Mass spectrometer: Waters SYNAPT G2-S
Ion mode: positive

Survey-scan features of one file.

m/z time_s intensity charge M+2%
331.212 1299 1.5e2 - -
171.112 1300 2.0e2 - -
240.231 1300 1.7e2 - -
199.179 1301 2.4e2 - -
149.024 1301 1.8e2 - -
331.210 1301 1.7e2 - -
129.102 1301 1.9e2 - -
171.149 1301 2.7e2 - -
492.281 1301 1.8e2 - -
279.093 1302 2.0e2 - -
448.249 1302 1.8e2 - -
534.259 1302 1.5e2 - -
301.284 1302 1.9e2 - -
256.966 1302 1.6e2 - -
491.282 1303 1.6e2 - -
175.625 1303 1.4e2 - -
448.258 1304 1.9e2 - -
331.213 1304 1.6e2 - -
147.011 1304 1.6e2 - -
448.253 1304 2.2e2 - -
492.280 1304 1.8e2 - -
150.113 1304 1.5e2 - -
244.643 1304 1.4e2 - -
447.256 1305 3.1e2 - -
167.154 1305 2.2e2 - -
446.267 1305 3.0e2 - -
301.285 1305 2.4e2 - -
495.224 1305 1.7e2 - -
194.118 1306 1.9e2 - -
124.024 1306 1.5e2 - -
492.276 1306 1.4e2 1 -
513.306 1306 1.6e2 - -
491.282 1306 2.6e2 - -
325.211 1307 1.5e2 - -
331.211 1307 2.1e2 - -
240.232 1308 2.2e2 - -
325.215 1308 2.0e2 - -
167.156 1308 3.0e2 - -
171.113 1308 1.6e2 - -
129.102 1309 2.8e2 - -
171.149 1309 2.5e2 - -
291.135 1309 2.4e2 - -
373.319 1309 2.6e2 - -
279.096 1309 2.4e2 - -
495.226 1309 2.1e2 - -
492.279 1309 1.6e2 - -
240.233 1311 1.7e2 - -
167.154 1312 2.1e2 - -
147.011 1312 1.7e2 - -
139.123 1312 2.3e2 - -
447.269 1312 1.6e2 - -
291.139 1313 2.9e2 - -
373.313 1313 2.6e2 - -
495.228 1313 2.0e2 - -
325.211 1314 1.7e2 - -
230.248 1314 1.6e2 - -
491.276 1314 2.8e2 - -
124.024 1314 1.5e2 - -
374.318 1314 1.5e2 - -
150.112 1314 1.4e2 - -
373.319 1315 1.4e2 - -
291.138 1315 2.9e2 - -
194.117 1316 1.6e2 - -
104.072 1316 1.3e2 - -
492.283 1317 2.0e2 - -
373.314 1317 2.7e2 - -
171.114 1317 1.8e2 - -
331.213 1317 2.2e2 - -
279.093 1318 1.9e2 - -
262.981 1318 1.8e2 - -
167.153 1318 2.5e2 - -
301.285 1318 2.1e2 - -
325.211 1318 1.8e2 - -
448.259 1319 2.2e2 - -
421.233 1319 1.4e2 - -
171.111 1319 2.1e2 - -
194.120 1320 2.2e2 - -
495.222 1320 1.9e2 - -
308.707 1320 2.0e2 - -
256.965 1320 2.0e2 - -
59.061 1320 1.7e2 - -
205.161 1320 1.8e2 - -
125.108 1321 1.8e2 - -
331.216 1321 1.6e2 - -
492.278 1321 2.5e2 - -
147.010 1321 1.4e2 - -
325.212 1322 1.6e2 - -
129.102 1322 2.0e2 - -
331.213 1324 1.5e2 - -
167.154 1325 2.8e2 - -
129.101 1325 2.4e2 - -
194.117 1325 1.3e2 - -
125.108 1325 2.0e2 - -
256.964 1326 1.9e2 - -
139.122 1327 1.7e2 - -
513.309 1327 1.7e2 - -
373.315 1327 2.5e2 - -
150.112 1328 1.6e2 - -
171.113 1328 1.6e2 - -
386.748 1328 1.4e2 - -
156.077 1328 1.7e2 - -
167.157 1328 1.6e2 - -
325.213 1328 1.6e2 - -
256.967 1329 1.8e2 - -
129.103 1329 2.1e2 - -
111.092 1329 3.1e2 - -
240.232 1330 2.2e2 - -
240.230 1330 1.7e2 - -
495.228 1330 2.7e2 - -
205.162 1330 1.8e2 - -
171.148 1330 2.4e2 - -
139.124 1331 2.8e2 - -
274.180 1331 1.9e2 - -
331.213 1331 3.0e2 - -
129.102 1332 1.6e2 - -
157.975 1332 2.0e2 - -
194.116 1333 1.9e2 - -
175.624 1333 1.4e2 - -
256.964 1334 1.7e2 - -
171.149 1335 2.6e2 - -
448.255 1335 2.0e2 - -
492.279 1335 2.8e2 - -
156.077 1335 1.6e2 - -
301.286 1335 1.4e2 - -
274.181 1335 2.6e2 - -
124.024 1335 1.7e2 - -
171.112 1336 1.6e2 - -
513.311 1338 1.3e2 - -
279.093 1339 2.6e2 - -
421.235 1339 1.5e2 - -
301.283 1339 1.6e2 - -
331.213 1339 1.5e2 - -
59.061 1340 1.6e2 - -
167.154 1340 2.9e2 - -
171.149 1340 2.5e2 - -
325.212 1340 1.8e2 - -
125.107 1340 1.5e2 - -
194.116 1340 1.4e2 - -
150.112 1340 1.7e2 - -
301.286 1341 1.5e2 - -
448.254 1341 1.7e2 - -
495.231 1341 2.7e2 1 -
331.211 1342 2.1e2 - -
373.313 1342 2.3e2 - -
205.161 1342 1.7e2 - -
129.102 1343 2.1e2 - -
448.259 1343 1.5e2 - -
492.283 1343 1.4e2 - -
194.116 1344 1.6e2 - -
157.976 1344 1.6e2 - -
514.290 1344 1.3e2 - -
199.180 1344 1.5e2 - -
256.965 1344 1.8e2 - -
104.070 1344 1.4e2 - -
171.113 1345 1.9e2 - -
175.626 1345 1.4e2 - -
279.093 1345 2.6e2 - -
125.107 1346 1.9e2 - -
513.310 1346 1.6e2 - -
492.282 1346 1.5e2 - -
171.150 1346 2.2e2 - -
446.265 1347 2.9e2 - -
129.103 1347 2.2e2 - -
325.211 1347 1.4e2 - -
240.232 1348 1.7e2 - -
150.112 1348 2.8e2 - -
256.963 1348 2.0e2 - -
124.024 1348 1.6e2 - -
388.180 1348 1.4e2 - -
158.012 1348 3.1e2 - -
301.282 1348 1.9e2 - -
199.181 1348 1.6e2 - -
331.213 1351 1.7e2 - -
194.116 1351 1.6e2 - -
492.281 1351 1.3e2 - -
171.112 1352 1.9e2 - -
139.123 1352 2.5e2 - -
153.138 1353 2.5e2 - -
301.284 1353 1.7e2 - -
157.975 1353 1.6e2 - -
325.213 1354 1.8e2 - -
256.965 1354 1.7e2 - -
491.281 1354 3.1e2 1 33
129.102 1355 2.0e2 - -
446.263 1355 1.5e2 - -
373.314 1355 2.0e2 - -
194.117 1355 1.6e2 - -
230.248 1357 2.2e2 - -
325.158 1357 1.3e2 - -
205.162 1358 1.8e2 - -
448.253 1358 2.1e2 - -
59.061 1359 2.0e2 - -
104.071 1359 1.4e2 - -
150.113 1359 2.5e2 - -
156.077 1359 1.4e2 - -
373.312 1360 1.9e2 - -
492.277 1360 1.6e2 - -
514.296 1361 1.4e2 - -
325.213 1361 1.9e2 - -
491.283 1361 2.9e2 - -
